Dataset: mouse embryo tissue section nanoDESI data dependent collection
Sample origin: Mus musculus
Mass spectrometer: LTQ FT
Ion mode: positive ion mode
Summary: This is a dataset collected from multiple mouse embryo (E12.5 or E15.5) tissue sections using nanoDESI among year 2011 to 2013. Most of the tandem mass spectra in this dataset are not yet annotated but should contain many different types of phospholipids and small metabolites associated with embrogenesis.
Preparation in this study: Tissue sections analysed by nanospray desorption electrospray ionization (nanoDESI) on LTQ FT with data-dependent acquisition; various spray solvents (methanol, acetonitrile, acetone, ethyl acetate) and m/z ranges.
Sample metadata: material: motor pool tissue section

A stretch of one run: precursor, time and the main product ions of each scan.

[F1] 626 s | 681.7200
MAJOR (>20%): m/z 652.2456, 653.2365
MINOR (<20%): m/z 305.2308, 396.2022, 430.2482, 533.9479, 535.1475, 556.6007, 557.4677, 568.2657, 576.3570, 608.2806, 621.2769, 622.9572, 637.3890, 662.2213, 663.0880, 664.2612

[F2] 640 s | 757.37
MAJOR (>20%): m/z 697.4476, 698.4706
MINOR (<20%): m/z 551.5622, 573.4516, 574.5558, 696.7892

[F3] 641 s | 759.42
MAJOR (>20%): m/z 698.5676, 699.4564
MINOR (<20%): m/z 575.5585, 700.4944

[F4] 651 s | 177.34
MAJOR (>20%): m/z 133.9191, 158.1528, 160.0708
MINOR (<20%): m/z 135.0153, 149.1738, 159.0874

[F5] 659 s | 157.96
MAJOR (>20%): m/z 81.9820, 88.9999, 111.9542, 113.1187, 114.0040, 130.0563
MINOR (<20%): m/z 53.9414, 72.0157, 85.0580, 96.9850, 98.8802, 102.1378, 115.1485, 124.8901, 125.8374, 129.1563, 139.0378, 141.0475

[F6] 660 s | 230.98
MAJOR (>20%): m/z 143.0487, 144.0968, 158.1026, 185.0556, 199.0762, 213.1139, 214.1537
MINOR (<20%): m/z 100.0572, 127.0463, 155.8975, 171.1680, 172.0557, 173.1179, 186.0962, 186.9541, 199.8337, 212.1329, 216.0541

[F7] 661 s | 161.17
MAJOR (>20%): m/z 59.9280, 101.0581, 103.0179
MINOR (<20%): m/z 82.9716, 102.0062

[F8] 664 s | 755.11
MAJOR (>20%): m/z 695.3878, 696.4481
MINOR (<20%): m/z 571.5275, 572.5673, 631.6174

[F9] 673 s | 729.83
MAJOR (>20%): m/z 669.4186, 670.4243
MINOR (<20%): m/z 545.4800, 546.5229, 605.6311, 671.3854

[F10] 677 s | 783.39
MAJOR (>20%): m/z 599.5327, 723.4709, 724.4847
MINOR (<20%): m/z 600.6128

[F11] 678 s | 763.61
MAJOR (>20%): m/z 415.2613, 441.2871, 480.2999, 506.3075, 621.5753, 719.4874, 720.4755
MINOR (<20%): m/z 437.2056, 442.2581, 478.4662, 479.4726, 481.2242, 507.3994, 508.3047, 622.5889, 639.5636, 703.5518, 721.5621

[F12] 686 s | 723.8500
MAJOR (>20%): m/z 599.5715, 600.6220
MINOR (<20%): m/z 441.3595, 577.5115, 578.5385, 598.8138, 664.5664, 665.4277

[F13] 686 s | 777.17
MAJOR (>20%): m/z 494.3897, 496.3456, 520.2482, 522.2710, 569.1824, 585.0709, 612.9393, 652.6324, 653.5460, 686.6118, 716.3208, 718.4790, 732.4684, 733.4333, 758.1234
MINOR (<20%): m/z 602.9460, 717.6130, 735.4347

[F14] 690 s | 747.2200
MAJOR (>20%): m/z 463.3004, 464.2244, 465.3488, 619.9796, 623.5002, 649.5425, 661.3065, 663.0337, 674.0916, 687.4889, 688.4213, 703.5593, 704.4971, 705.5406, 729.8922
MINOR (<20%): m/z 622.2185, 678.9286, 686.7446

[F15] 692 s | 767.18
MAJOR (>20%): m/z 643.6080, 707.2711, 708.3469, 725.5498
MINOR (<20%): m/z 463.4395, 485.2102, 600.4746, 605.2888, 621.1809, 642.5562, 644.5876, 655.2911, 681.3020, 694.2111, 697.6743, 721.7565, 723.6273, 750.1392

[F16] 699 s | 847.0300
MAJOR (>20%): m/z 786.2551, 787.4015, 788.4900
MINOR (<20%): m/z 561.4414, 578.1128, 608.4099, 629.3416, 662.5524, 663.4661, 700.3046, 759.5780, 789.5833, 837.0880

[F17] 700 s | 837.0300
MAJOR (>20%): m/z 430.3784, 552.3674, 653.5421, 725.5610, 748.8834, 768.5770, 776.4475, 777.5947
MINOR (<20%): m/z 429.3265, 487.1323, 488.4659, 508.5848, 510.3440, 585.6077, 652.4525, 758.6414, 769.6776, 805.3243

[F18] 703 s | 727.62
MAJOR (>20%): m/z 545.6121, 667.5504, 668.6165, 669.4255
MINOR (<20%): m/z 544.8040, 602.6594, 603.5709, 666.9191

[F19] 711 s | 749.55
MAJOR (>20%): m/z 624.6022, 625.5596, 650.5588, 689.3639, 705.4513
MINOR (<20%): m/z 463.3215, 464.2977, 466.3497, 494.3081, 602.3718, 603.5089, 651.6200, 661.3803, 690.3029, 706.5444, 730.4337, 731.4480, 732.6422

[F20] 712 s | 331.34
MAJOR (>20%): m/z 177.1360, 206.1139, 287.1066, 296.0040, 313.3280
MINOR (<20%): m/z 147.9983, 164.9834, 185.8272, 191.1147, 202.9850, 206.9799, 227.0302, 259.0800, 270.0419, 270.9958, 272.8086, 286.2790, 288.0923

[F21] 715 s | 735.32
MAJOR (>20%): m/z 437.4161, 478.2984, 479.3261, 480.2783, 589.2935, 611.6074, 647.3812, 675.4777, 676.3799, 691.5256, 692.4440, 693.5471, 716.6013, 717.6500
MINOR (<20%): m/z 451.2333, 551.3485, 677.9227, 689.2439

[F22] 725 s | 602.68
MAJOR (>20%): m/z 384.2688, 477.3415, 498.2944, 528.2882, 530.3623, 541.2279, 542.2694, 556.4105, 574.2413
MINOR (<20%): m/z 305.1990, 308.2843, 430.1668, 482.2479, 484.2268, 512.1803, 529.5121, 543.1322, 584.4772

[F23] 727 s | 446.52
MAJOR (>20%): m/z 177.0640, 196.8853, 255.1236, 289.0923, 311.1123, 385.2336, 387.3155, 427.2882, 428.1408
MINOR (<20%): m/z 192.7819, 210.9312, 270.9718, 313.7675, 321.2384, 335.0069, 347.1279, 417.4838, 429.2825

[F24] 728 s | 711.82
MAJOR (>20%): m/z 587.5071, 651.3760
MINOR (<20%): m/z 527.3319, 564.6160, 586.4390, 588.5178, 652.4136, 653.3546, 667.4321

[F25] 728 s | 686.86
MAJOR (>20%): m/z 561.4600, 626.3551, 627.3583
MINOR (<20%): m/z 502.3368, 503.4868, 539.1277, 562.5404, 599.4551, 611.4668, 612.3004, 618.0349, 625.4199, 628.0748, 641.4579, 642.4326, 643.4003, 667.6721, 668.4537

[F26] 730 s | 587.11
MAJOR (>20%): m/z 462.3201, 525.2709, 527.1130, 568.0145
MINOR (<20%): m/z 275.2510, 293.3161, 356.1147, 403.2942, 446.6810, 458.1645, 511.9887, 517.9517, 528.1508, 530.4912, 539.7448, 540.5723, 541.3372, 543.1183

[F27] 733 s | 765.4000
MAJOR (>20%): m/z 480.3443, 508.3015, 640.4056, 641.5587, 691.3038, 705.1735, 707.5148, 721.4597, 723.1121
MINOR (<20%): m/z 482.3951, 598.2712, 603.2327, 623.4445, 677.2990, 679.7780, 688.8011, 706.5770, 723.7366

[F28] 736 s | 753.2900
MAJOR (>20%): m/z 569.4922, 693.3701, 694.4196
MINOR (<20%): m/z 570.5106, 628.5481, 629.6570, 709.5288

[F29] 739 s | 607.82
MAJOR (>20%): m/z 387.1360, 451.1712, 476.7523, 478.3841, 518.3679, 533.0821, 539.7531, 540.7058, 547.2523, 549.0735, 551.0469, 561.4728, 563.1191, 564.0626, 565.4473, 588.1564, 589.5129, 591.0167

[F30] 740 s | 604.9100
MAJOR (>20%): m/z 478.1506, 529.1460, 529.9386, 536.0555, 543.2885, 544.2323, 545.3594, 546.1332, 560.3579, 586.4562
MINOR (<20%): m/z 291.2181, 487.4705, 530.9706, 537.0156, 558.3469, 559.3404, 563.2706, 587.4355
